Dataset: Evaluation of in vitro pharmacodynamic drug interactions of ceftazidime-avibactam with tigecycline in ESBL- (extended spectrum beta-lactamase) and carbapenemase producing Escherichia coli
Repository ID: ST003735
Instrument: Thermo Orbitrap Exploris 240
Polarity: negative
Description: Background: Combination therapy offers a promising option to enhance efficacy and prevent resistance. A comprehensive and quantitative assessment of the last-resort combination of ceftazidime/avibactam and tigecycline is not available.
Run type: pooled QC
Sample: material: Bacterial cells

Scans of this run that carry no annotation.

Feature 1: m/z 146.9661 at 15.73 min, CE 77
<productMz>67.992 61.988 50.504 40.676</productMz>
<rel_int>5 100 5 4</rel_int>

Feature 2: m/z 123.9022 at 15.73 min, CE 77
<productMz>123.902 104.575 103.440 94.031 63.518 50.070</productMz>
<rel_int>100 8 10 12 8 9</rel_int>

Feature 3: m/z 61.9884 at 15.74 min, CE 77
<productMz>61.988 45.994</productMz>
<rel_int>100 6</rel_int>

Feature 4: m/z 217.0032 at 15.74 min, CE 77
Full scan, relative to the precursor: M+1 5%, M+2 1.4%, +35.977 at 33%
<productMz>174.993 139.337 112.294 93.317 89.056 77.522 59.014 49.660 49.300</productMz>
<rel_int>31 6 5 5 5 5 100 5 6</rel_int>

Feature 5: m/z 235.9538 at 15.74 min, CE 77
<productMz>196.533 127.908 72.410 61.989 59.014</productMz>
<rel_int>37 39 41 43 100</rel_int>

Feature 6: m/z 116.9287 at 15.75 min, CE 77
<productMz>116.929 99.926 73.030</productMz>
<rel_int>100 36 9</rel_int>

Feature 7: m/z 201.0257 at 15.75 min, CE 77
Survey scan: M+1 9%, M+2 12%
<productMz>173.031 157.037 59.014 51.991</productMz>
<rel_int>4 5 100 4</rel_int>

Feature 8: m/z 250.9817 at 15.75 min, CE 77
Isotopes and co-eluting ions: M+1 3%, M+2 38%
<productMz>211.966 99.286 86.908</productMz>
<rel_int>100 88 94</rel_int>

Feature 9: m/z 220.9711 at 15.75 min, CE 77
<productMz>214.572 178.985 88.556 76.970 68.870 65.512 54.835</productMz>
<rel_int>59 100 79 80 58 66 62</rel_int>

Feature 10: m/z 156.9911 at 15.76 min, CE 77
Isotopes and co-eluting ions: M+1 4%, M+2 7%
<productMz>109.105 65.939 59.014</productMz>
<rel_int>8 9 100</rel_int>

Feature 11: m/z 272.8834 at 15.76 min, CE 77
<productMz>272.882 236.862 116.929 99.926 69.924</productMz>
<rel_int>6 6 100 31 5</rel_int>

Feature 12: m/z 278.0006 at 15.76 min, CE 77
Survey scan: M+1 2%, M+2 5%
<productMz>250.990 219.807 162.325 99.527 77.851 61.988 55.677</productMz>
<rel_int>81 82 94 83 100 78 83</rel_int>

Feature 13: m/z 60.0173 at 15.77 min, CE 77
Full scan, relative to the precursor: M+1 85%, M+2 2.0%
<productMz>60.017</productMz>
<rel_int>100</rel_int>

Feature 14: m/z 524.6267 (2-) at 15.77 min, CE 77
<productMz>972.835 951.835 347.674 189.088 116.364</productMz>
<rel_int>89 86 100 92 70</rel_int>

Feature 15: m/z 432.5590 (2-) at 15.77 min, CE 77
<productMz>737.179 189.387 176.514 166.728 131.053</productMz>
<rel_int>100 79 95 97 92</rel_int>

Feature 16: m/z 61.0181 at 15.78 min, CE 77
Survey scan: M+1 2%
<productMz>61.018</productMz>
<rel_int>100</rel_int>

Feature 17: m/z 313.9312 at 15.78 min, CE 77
<productMz>92.431 88.046 86.977 71.497 65.185 61.988 56.728 51.633</productMz>
<rel_int>13 13 15 16 14 100 16 16</rel_int>

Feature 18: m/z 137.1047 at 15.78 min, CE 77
<productMz>137.104 99.926 94.981</productMz>
<rel_int>100 16 18</rel_int>

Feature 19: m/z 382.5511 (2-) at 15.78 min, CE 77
<productMz>721.457 586.021 440.371 313.387 134.047 110.556</productMz>
<rel_int>47 47 51 42 100 43</rel_int>

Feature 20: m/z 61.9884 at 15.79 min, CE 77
<productMz>61.988 45.994</productMz>
<rel_int>100 6</rel_int>

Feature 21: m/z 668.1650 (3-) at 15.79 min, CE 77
<productMz>1507.869 815.716 780.313 635.152 634.829 595.147 594.810 467.986 292.690 242.493 152.996</productMz>
<rel_int>42 45 50 54 100 83 87 43 49 34 83</rel_int>

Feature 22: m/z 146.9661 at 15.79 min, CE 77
<productMz>131.494 106.943 104.465 90.886 79.646 61.989 54.326 50.358 40.689</productMz>
<rel_int>11 13 12 13 13 100 11 11 12</rel_int>

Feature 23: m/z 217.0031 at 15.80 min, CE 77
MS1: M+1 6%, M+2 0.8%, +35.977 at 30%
<productMz>184.524 174.993 137.251 134.733 59.014 54.132 51.670</productMz>
<rel_int>5 30 4 4 100 4 5</rel_int>

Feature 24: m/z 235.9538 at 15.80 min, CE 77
<productMz>162.068 149.605 128.613 96.137 87.771 65.536 65.422 61.013 59.014</productMz>
<rel_int>53 44 50 47 47 53 48 48 100</rel_int>

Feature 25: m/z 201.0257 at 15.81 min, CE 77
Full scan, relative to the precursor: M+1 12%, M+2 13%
<productMz>167.973 157.036 81.722 74.277 62.122 59.014 51.710</productMz>
<rel_int>4 7 5 5 5 100 4</rel_int>

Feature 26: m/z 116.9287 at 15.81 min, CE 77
<productMz>116.929 99.926 83.930 73.030 58.047</productMz>
<rel_int>100 38 2 10 2</rel_int>

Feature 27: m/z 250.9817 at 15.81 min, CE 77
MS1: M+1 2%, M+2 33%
<productMz>189.601 144.649</productMz>
<rel_int>100 98</rel_int>

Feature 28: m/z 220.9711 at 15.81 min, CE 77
<productMz>178.984 112.792 57.275</productMz>
<rel_int>100 49 54</rel_int>

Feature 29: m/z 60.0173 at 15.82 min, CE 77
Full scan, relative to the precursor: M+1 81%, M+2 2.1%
<productMz>60.017</productMz>
<rel_int>100</rel_int>

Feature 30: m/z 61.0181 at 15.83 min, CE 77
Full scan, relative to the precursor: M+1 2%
<productMz>61.018 60.993</productMz>
<rel_int>100 1</rel_int>

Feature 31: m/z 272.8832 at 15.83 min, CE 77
<productMz>246.501 244.449 159.983 116.929 99.926 85.273</productMz>
<rel_int>11 10 11 100 42 10</rel_int>

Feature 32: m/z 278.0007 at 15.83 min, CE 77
<productMz>274.333 94.285 94.197 64.426 63.254 52.266</productMz>
<rel_int>83 93 100 83 88 92</rel_int>

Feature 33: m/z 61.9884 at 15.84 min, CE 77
<productMz>61.988 45.994</productMz>
<rel_int>100 7</rel_int>

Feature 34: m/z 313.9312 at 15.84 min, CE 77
<productMz>112.584 95.453 72.941 68.964 61.988</productMz>
<rel_int>15 17 16 16 100</rel_int>

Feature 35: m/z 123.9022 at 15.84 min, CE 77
<productMz>123.902 90.764 64.441 64.152 54.549 47.316 40.493</productMz>
<rel_int>100 8 9 9 9 8 8</rel_int>

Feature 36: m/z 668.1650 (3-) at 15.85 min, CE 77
<productMz>979.499 718.068 656.522 634.825 595.146 594.812 537.004 261.291 246.126 152.996</productMz>
<rel_int>22 21 26 62 32 100 24 20 24 65</rel_int>

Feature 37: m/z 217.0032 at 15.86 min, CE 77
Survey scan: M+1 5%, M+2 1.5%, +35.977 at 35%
<productMz>217.004 174.992 67.073 59.014</productMz>
<rel_int>6 24 5 100</rel_int>

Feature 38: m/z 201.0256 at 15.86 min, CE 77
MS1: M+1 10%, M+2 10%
<productMz>201.026 157.036 131.922 59.014</productMz>
<rel_int>6 5 4 100</rel_int>

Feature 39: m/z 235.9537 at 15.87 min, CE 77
<productMz>221.908 92.186 65.395 62.343 61.686 59.014</productMz>
<rel_int>38 34 33 35 36 100</rel_int>

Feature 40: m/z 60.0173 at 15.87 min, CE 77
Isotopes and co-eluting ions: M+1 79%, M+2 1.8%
<productMz>60.017</productMz>
<rel_int>100</rel_int>

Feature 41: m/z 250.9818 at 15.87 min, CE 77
<productMz>215.181 196.995 132.141 112.120</productMz>
<rel_int>70 100 58 55</rel_int>

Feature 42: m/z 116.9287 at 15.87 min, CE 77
<productMz>116.929 99.926 73.029 50.079</productMz>
<rel_int>100 40 10 2</rel_int>

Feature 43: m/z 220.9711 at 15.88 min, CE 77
<productMz>178.984 176.011 70.175 49.846</productMz>
<rel_int>100 43 41 41</rel_int>

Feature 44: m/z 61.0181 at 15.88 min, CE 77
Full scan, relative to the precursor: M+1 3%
<productMz>61.018</productMz>
<rel_int>100</rel_int>

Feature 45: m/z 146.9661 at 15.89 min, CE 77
<productMz>125.868 113.215 92.830 61.988 43.761 43.126 42.989</productMz>
<rel_int>7 6 6 100 5 5 6</rel_int>

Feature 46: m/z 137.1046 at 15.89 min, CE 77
<productMz>137.105 119.018 102.025 94.981 93.047 60.888 52.023 51.899</productMz>
<rel_int>100 14 11 21 13 12 12 11</rel_int>

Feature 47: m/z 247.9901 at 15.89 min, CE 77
<productMz>97.910 91.399</productMz>
<rel_int>94 100</rel_int>

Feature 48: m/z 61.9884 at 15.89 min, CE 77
<productMz>61.988 45.994</productMz>
<rel_int>100 7</rel_int>

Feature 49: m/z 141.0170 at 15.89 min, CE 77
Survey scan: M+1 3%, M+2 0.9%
<productMz>59.014</productMz>
<rel_int>100</rel_int>

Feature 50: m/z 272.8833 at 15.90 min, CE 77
<productMz>129.564 116.929 99.926 94.414 84.170 82.829 69.102 50.505</productMz>
<rel_int>6 100 43 6 7 5 7 6</rel_int>

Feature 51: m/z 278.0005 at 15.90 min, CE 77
<productMz>246.862 209.931 91.061 61.989</productMz>
<rel_int>80 95 86 100</rel_int>

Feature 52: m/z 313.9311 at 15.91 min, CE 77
<productMz>253.636 148.542 61.989 58.249</productMz>
<rel_int>12 10 100 11</rel_int>

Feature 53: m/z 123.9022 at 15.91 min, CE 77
<productMz>123.902 94.030 83.093 45.057</productMz>
<rel_int>100 8 7 9</rel_int>

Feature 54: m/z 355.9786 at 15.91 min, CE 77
<productMz>86.590 84.813 71.755 61.988</productMz>
<rel_int>17 20 18 100</rel_int>

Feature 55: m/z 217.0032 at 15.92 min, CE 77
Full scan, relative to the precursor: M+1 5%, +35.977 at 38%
<productMz>217.002 174.993 73.942 60.056 59.014</productMz>
<rel_int>5 28 5 4 100</rel_int>

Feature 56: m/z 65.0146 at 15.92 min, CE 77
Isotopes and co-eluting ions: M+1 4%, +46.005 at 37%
<productMz>65.015 59.183</productMz>
<rel_int>100 5</rel_int>

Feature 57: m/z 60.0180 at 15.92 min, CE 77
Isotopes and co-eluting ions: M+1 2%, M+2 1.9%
<productMz>60.017 59.014</productMz>
<rel_int>100 1</rel_int>

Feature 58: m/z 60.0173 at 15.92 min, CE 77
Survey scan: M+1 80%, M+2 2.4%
<productMz>60.017</productMz>
<rel_int>100</rel_int>

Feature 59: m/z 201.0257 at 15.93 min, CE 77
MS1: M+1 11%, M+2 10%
<productMz>201.026 157.036 138.131 59.014 47.063</productMz>
<rel_int>7 4 4 100 3</rel_int>

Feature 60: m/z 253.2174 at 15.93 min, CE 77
<productMz>253.218 178.320</productMz>
<rel_int>100 14</rel_int>

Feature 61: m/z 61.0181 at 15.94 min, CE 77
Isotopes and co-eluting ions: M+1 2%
<productMz>61.018</productMz>
<rel_int>100</rel_int>

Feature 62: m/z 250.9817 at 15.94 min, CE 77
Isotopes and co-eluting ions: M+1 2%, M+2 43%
<productMz>196.994 133.683 118.628 105.981</productMz>
<rel_int>100 69 77 88</rel_int>

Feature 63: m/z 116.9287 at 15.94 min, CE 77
<productMz>116.929 99.926 73.029</productMz>
<rel_int>100 40 10</rel_int>
